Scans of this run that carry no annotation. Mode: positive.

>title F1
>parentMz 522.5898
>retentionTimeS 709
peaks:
    104.108 = 3
    124.993 = 2
    298.346 = 7
    299.335 = 4
    311.297 = 2
    327.197 = 6
    389.973 = 2
    391.340 = 2
    436.099 = 2
    503.384 = 3
    505.426 = 2
    506.376 = 4
    507.394 = 3
    522.592 = 100

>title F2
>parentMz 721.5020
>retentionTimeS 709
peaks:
    111.082 = 20
    119.079 = 18
    276.194 = 22
    383.151 = 20
    439.200 = 49
    495.249 = 47
    584.392 = 19
    608.402 = 20
    663.441 = 78
    664.441 = 59
    664.626 = 31
    685.428 = 48
    705.508 = 20
    721.499 = 100

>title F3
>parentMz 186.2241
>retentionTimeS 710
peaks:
    128.138 = 10
    129.180 = 9
    130.161 = 100
    130.253 = 2
    130.433 = 8

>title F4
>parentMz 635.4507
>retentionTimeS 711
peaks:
    284.695 = 96
    291.208 = 76
    299.143 = 100
    300.132 = 59
    301.109 = 85
    352.231 = 63
    377.245 = 80
    395.267 = 86
    410.281 = 62
    473.266 = 59
    475.292 = 64
    542.797 = 72
    633.449 = 93
    635.450 = 96

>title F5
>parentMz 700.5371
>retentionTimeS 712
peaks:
    309.191 = 31
    313.333 = 14
    371.106 = 24
    373.087 = 21
    406.333 = 13
    503.328 = 20
    505.362 = 19
    517.353 = 15
    595.476 = 15
    639.487 = 15
    644.444 = 23
    645.460 = 14
    683.526 = 100
    684.558 = 41

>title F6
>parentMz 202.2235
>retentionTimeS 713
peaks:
    95.078 = 2
    98.095 = 3
    100.109 = 68
    101.119 = 3
    128.147 = 5
    142.158 = 100
    143.163 = 10
    146.153 = 5

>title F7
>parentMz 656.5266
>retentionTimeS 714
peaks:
    299.137 = 6
    313.302 = 12
    314.307 = 8
    327.187 = 7
    357.342 = 7
    415.252 = 18
    416.266 = 7
    427.289 = 7
    459.279 = 39
    460.294 = 7
    463.412 = 8
    639.500 = 97
    640.501 = 32
    656.529 = 100

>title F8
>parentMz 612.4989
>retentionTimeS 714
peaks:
    133.082 = 14
    299.135 = 13
    301.117 = 14
    309.178 = 16
    313.317 = 23
    355.068 = 38
    356.073 = 12
    371.216 = 15
    415.252 = 56
    582.243 = 44
    595.477 = 100
    596.481 = 39
    597.241 = 11
    612.492 = 44

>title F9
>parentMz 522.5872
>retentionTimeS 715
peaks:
    133.114 = 2
    264.284 = 2
    270.311 = 6
    283.170 = 4
    298.344 = 4
    327.205 = 4
    357.338 = 2
    406.104 = 3
    443.088 = 2
    503.430 = 2
    506.375 = 2
    507.427 = 7
    508.435 = 2
    522.592 = 100

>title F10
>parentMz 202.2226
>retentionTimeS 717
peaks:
    91.049 = 3
    100.110 = 47
    101.114 = 9
    128.136 = 2
    142.159 = 100
    143.160 = 15
    146.145 = 3

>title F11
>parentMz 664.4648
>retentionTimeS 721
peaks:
    255.110 = 35
    299.137 = 71
    301.114 = 55
    315.134 = 81
    317.125 = 37
    365.125 = 38
    440.175 = 35
    493.332 = 39
    529.372 = 47
    607.401 = 100
    608.384 = 49
    621.218 = 37
    631.173 = 96
    664.464 = 52

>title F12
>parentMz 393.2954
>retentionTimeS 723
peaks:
    121.024 = 100
    122.023 = 17
    338.932 = 4
    393.299 = 88

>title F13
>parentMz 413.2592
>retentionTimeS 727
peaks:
    301.134 = 100
    301.988 = 26
    305.736 = 26
    411.091 = 46

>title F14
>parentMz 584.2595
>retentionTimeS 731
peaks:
    271.136 = 5
    286.134 = 9
    287.125 = 3
    297.130 = 3
    299.136 = 100
    300.138 = 19
    301.149 = 3
    413.268 = 3
    571.248 = 2
    584.263 = 23

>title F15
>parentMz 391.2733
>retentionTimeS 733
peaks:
    101.054 = 20
    121.018 = 9
    129.057 = 9
    148.915 = 4
    149.028 = 100
    150.030 = 14
    151.053 = 6
    167.025 = 9
    206.990 = 5
    265.721 = 4
    279.166 = 10
    298.107 = 9
    345.127 = 10

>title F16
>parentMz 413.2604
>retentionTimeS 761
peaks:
    300.774 = 1
    301.143 = 28
    301.765 = 1
    304.080 = 2
    314.931 = 1
    344.974 = 1
    411.046 = 1
    411.241 = 2
    411.349 = 3
    413.260 = 100

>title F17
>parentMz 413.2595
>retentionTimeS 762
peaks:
    89.076 = 2
    264.706 = 1
    301.137 = 22
    302.142 = 5
    306.171 = 1
    411.204 = 1
    413.264 = 100

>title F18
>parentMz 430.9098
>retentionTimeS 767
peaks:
    158.963 = 100
    160.026 = 9
    255.894 = 4
    256.041 = 3
    256.178 = 3
    294.952 = 57
    295.868 = 6
    393.317 = 14
    407.048 = 6
    410.062 = 5
    429.310 = 14

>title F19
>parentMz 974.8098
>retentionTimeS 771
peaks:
    158.975 = 4
    430.909 = 100
    431.092 = 5
    431.911 = 21
    432.087 = 2
    432.922 = 13
    566.885 = 6
    702.847 = 14
    704.035 = 3

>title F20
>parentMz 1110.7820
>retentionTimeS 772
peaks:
    158.962 = 11
    294.934 = 3
    362.912 = 2
    430.913 = 100
    431.914 = 8
    566.883 = 44
    567.902 = 2
    702.858 = 26
    703.869 = 3
    838.839 = 55
    839.844 = 10
    974.802 = 3

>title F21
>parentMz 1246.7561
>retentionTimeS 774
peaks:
    158.968 = 6
    294.934 = 4
    430.912 = 100
    431.922 = 6
    566.880 = 8
    567.064 = 2
    702.861 = 29
    838.830 = 21
    839.827 = 4
    840.807 = 2
    974.813 = 45
    975.813 = 5
    1110.774 = 6
    1246.761 = 2

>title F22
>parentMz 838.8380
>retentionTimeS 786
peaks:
    158.959 = 12
    294.941 = 3
    430.914 = 100
    431.914 = 35
    432.924 = 7
    566.875 = 6

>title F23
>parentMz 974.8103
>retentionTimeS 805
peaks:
    158.967 = 6
    294.944 = 2
    430.912 = 100
    431.916 = 41
    432.912 = 9
    566.897 = 7
    567.894 = 3
    568.912 = 2
    702.857 = 18

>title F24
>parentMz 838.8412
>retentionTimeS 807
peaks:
    158.965 = 3
    294.932 = 3
    430.912 = 100
    431.914 = 37
    432.924 = 12
    566.888 = 2
    567.892 = 2

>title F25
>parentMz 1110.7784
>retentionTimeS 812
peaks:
    158.962 = 9
    294.937 = 6
    430.912 = 100
    431.917 = 4
    432.927 = 2
    566.884 = 33
    702.862 = 26
    703.884 = 3
    838.839 = 49
    839.838 = 7
    840.837 = 3
    974.830 = 3

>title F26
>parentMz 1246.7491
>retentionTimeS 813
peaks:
    158.964 = 12
    294.932 = 5
    362.927 = 3
    430.912 = 100
    431.913 = 12
    432.916 = 3
    566.895 = 4
    702.858 = 33
    703.860 = 2
    838.846 = 19
    839.861 = 3
    974.806 = 50
    975.812 = 8
    1110.785 = 5

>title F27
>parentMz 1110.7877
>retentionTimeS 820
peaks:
    158.964 = 7
    430.912 = 100
    431.913 = 7
    566.885 = 30
    567.891 = 3
    702.864 = 24
    703.855 = 3
    838.841 = 44
    839.831 = 7
    840.838 = 2
    974.817 = 3

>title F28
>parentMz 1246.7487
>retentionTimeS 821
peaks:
    158.963 = 11
    294.941 = 8
    362.917 = 3
    430.914 = 100
    431.915 = 8
    566.889 = 5
    702.861 = 33
    703.861 = 4
    838.838 = 28
    974.809 = 56
    975.826 = 7
    976.817 = 4
    1110.786 = 7

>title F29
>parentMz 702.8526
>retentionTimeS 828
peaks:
    158.963 = 11
    294.934 = 10
    430.913 = 100
    431.928 = 6

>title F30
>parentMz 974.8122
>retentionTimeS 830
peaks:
    158.962 = 7
    430.913 = 100
    431.332 = 2
    431.917 = 27
    432.918 = 9
    566.890 = 6
    702.878 = 11
    703.865 = 6

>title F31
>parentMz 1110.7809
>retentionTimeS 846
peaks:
    158.964 = 16
    430.913 = 100
    431.917 = 5
    432.920 = 2
    566.888 = 31
    567.891 = 2
    702.861 = 22
    838.840 = 44
    839.848 = 5
    974.809 = 5

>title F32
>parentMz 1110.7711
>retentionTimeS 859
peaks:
    158.962 = 13
    294.936 = 4
    430.913 = 100
    431.910 = 7
    432.907 = 3
    566.886 = 30
    567.891 = 3
    702.861 = 28
    703.863 = 2
    838.835 = 44
    839.833 = 5
    840.841 = 2
    974.809 = 6

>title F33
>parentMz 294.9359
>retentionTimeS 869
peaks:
    158.960 = 100
    159.964 = 16
    252.054 = 8

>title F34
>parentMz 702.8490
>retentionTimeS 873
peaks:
    158.964 = 12
    294.938 = 11
    430.912 = 100
    431.918 = 7

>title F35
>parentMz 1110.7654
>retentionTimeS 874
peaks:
    158.964 = 12
    294.933 = 4
    430.914 = 100
    431.908 = 5
    566.887 = 29
    567.881 = 2
    702.861 = 30
    703.854 = 5
    838.836 = 52
    839.846 = 7
    974.807 = 6

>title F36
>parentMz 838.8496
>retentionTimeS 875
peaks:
    158.959 = 4
    430.914 = 100
    431.920 = 27
    432.916 = 11
    566.880 = 5
    567.890 = 3
    702.890 = 2

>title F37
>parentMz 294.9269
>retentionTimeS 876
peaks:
    100.919 = 5
    158.960 = 100
    159.961 = 4
    176.955 = 9

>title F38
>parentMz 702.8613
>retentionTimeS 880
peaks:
    158.966 = 11
    294.938 = 11
    430.912 = 100
    431.918 = 7

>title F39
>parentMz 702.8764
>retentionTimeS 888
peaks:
    158.965 = 13
    294.939 = 11
    430.913 = 100
    431.914 = 7

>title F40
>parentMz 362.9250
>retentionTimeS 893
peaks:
    162.956 = 43
    361.216 = 100

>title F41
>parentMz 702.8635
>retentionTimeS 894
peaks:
    158.961 = 12
    294.937 = 10
    430.914 = 100
    431.918 = 6
    432.911 = 2

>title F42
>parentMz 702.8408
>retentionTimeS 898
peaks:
    158.964 = 11
    294.940 = 10
    430.913 = 100
    431.919 = 7

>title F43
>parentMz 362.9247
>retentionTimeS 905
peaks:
    90.969 = 16
    98.109 = 12
    105.026 = 11
    158.869 = 4
    158.967 = 100
    159.873 = 4
    203.043 = 11
    278.090 = 8
    294.921 = 11
    308.255 = 3
    317.910 = 12
    361.023 = 2
    361.184 = 12

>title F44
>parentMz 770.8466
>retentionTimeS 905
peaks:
    294.947 = 36
    299.165 = 5
    362.921 = 100
    365.103 = 5
    424.916 = 8
    430.915 = 21
    498.896 = 6
    499.912 = 6
    537.935 = 5
    560.879 = 5
    635.866 = 7
    636.880 = 5
    645.405 = 6
    750.868 = 5

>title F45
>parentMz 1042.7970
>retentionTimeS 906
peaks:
    291.962 = 21
    362.922 = 100
    405.948 = 22
    478.271 = 21
    500.921 = 26
    510.997 = 22
    525.957 = 35
    635.902 = 24
    729.794 = 44
    793.786 = 25
    907.797 = 31
    986.578 = 28
    999.814 = 25
    1042.796 = 22

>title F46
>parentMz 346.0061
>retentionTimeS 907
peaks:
    95.052 = 7
    97.068 = 12
    99.086 = 9
    105.947 = 6
    111.090 = 23
    112.098 = 85
    113.103 = 11
    131.977 = 9
    145.988 = 8
    172.042 = 6
    258.031 = 29
    259.041 = 7
    302.017 = 100
    303.021 = 25

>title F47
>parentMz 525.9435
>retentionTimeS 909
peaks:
    95.060 = 3
    104.098 = 4
    124.996 = 7
    291.963 = 5
    345.985 = 31
    346.982 = 4
    387.973 = 13
    389.973 = 100
    390.972 = 14
    391.985 = 3
    437.967 = 3
    481.941 = 3
    506.366 = 6
    524.367 = 25

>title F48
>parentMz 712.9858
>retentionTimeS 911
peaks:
    323.999 = 26
    345.988 = 28
    354.920 = 30
    389.978 = 100
    607.001 = 26
    625.012 = 64
    626.013 = 31
    627.868 = 54
    628.877 = 27
    629.882 = 22
    668.996 = 92
    670.002 = 72
    671.890 = 31
    711.006 = 21

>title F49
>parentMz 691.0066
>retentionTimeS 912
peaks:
    98.076 = 25
    112.081 = 24
    115.153 = 23
    346.020 = 23
    347.034 = 26
    384.879 = 24
    482.279 = 24
    512.802 = 26
    573.023 = 25
    601.104 = 26
    603.015 = 100
    611.003 = 24
    647.005 = 98
    648.027 = 60

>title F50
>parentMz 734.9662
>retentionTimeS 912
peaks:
    279.003 = 21
    305.954 = 18
    390.985 = 47
    392.945 = 20
    421.892 = 16
    443.942 = 20
    551.033 = 21
    551.845 = 16
    645.003 = 30
    646.995 = 58
    654.398 = 16
    690.992 = 75
    691.996 = 31
    734.967 = 100

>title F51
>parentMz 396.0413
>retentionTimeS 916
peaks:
    113.020 = 16
    225.838 = 14
    291.144 = 20
    312.872 = 19
    314.843 = 25
    331.887 = 14
    332.876 = 29
    348.911 = 26
    350.873 = 100
    351.324 = 14
    351.875 = 39
    353.880 = 15
    354.965 = 34
    394.372 = 23

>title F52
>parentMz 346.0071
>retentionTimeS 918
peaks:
    97.074 = 14
    98.094 = 5
    99.086 = 7
    101.958 = 10
    111.087 = 22
    112.097 = 70
    113.099 = 7
    115.973 = 5
    116.956 = 5
    132.976 = 6
    258.033 = 30
    261.011 = 6
    302.018 = 100
    303.009 = 10

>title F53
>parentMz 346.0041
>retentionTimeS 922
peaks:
    97.068 = 6
    98.072 = 6
    99.084 = 13
    101.961 = 6
    111.089 = 23
    112.098 = 81
    113.102 = 5
    113.961 = 11
    116.972 = 6
    132.975 = 9
    258.027 = 37
    302.023 = 100
    303.017 = 16
    346.003 = 14

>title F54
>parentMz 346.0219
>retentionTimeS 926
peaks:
    95.055 = 20
    97.072 = 17
    98.075 = 17
    99.087 = 23
    101.953 = 8
    111.094 = 21
    112.097 = 89
    113.094 = 7
    141.010 = 7
    145.983 = 8
    258.025 = 38
    302.022 = 100
    303.021 = 12
    304.024 = 7

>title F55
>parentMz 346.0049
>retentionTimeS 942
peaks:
    95.073 = 6
    97.074 = 27
    99.089 = 5
    100.100 = 6
    111.090 = 25
    112.100 = 37
    114.930 = 7
    148.005 = 6
    156.019 = 7
    157.970 = 5
    258.035 = 27
    259.025 = 9
    302.018 = 100
    303.042 = 5

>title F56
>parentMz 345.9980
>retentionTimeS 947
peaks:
    98.078 = 20
    101.962 = 13
    111.090 = 39
    112.096 = 85
    113.099 = 14
    117.061 = 11
    118.964 = 8
    129.976 = 8
    143.000 = 8
    150.992 = 9
    258.027 = 39
    298.818 = 8
    302.022 = 100
    303.020 = 15

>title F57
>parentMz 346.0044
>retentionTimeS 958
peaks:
    95.054 = 13
    96.958 = 8
    97.074 = 19
    99.939 = 12
    111.090 = 28
    112.097 = 53
    128.000 = 10
    132.975 = 13
    258.026 = 16
    261.004 = 9
    276.033 = 7
    302.016 = 100
    303.017 = 15
    346.007 = 18

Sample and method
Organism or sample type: Homo sapiens
Instrument: micrOTOF-Q II
Study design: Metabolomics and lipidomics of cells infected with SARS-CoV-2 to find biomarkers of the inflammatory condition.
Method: HPLC-MS, micrOTOF-Q II
Title: Study on the metabolomics and lipidomics approach of cells infected by SARS-CoV-2 virus (Brazil)
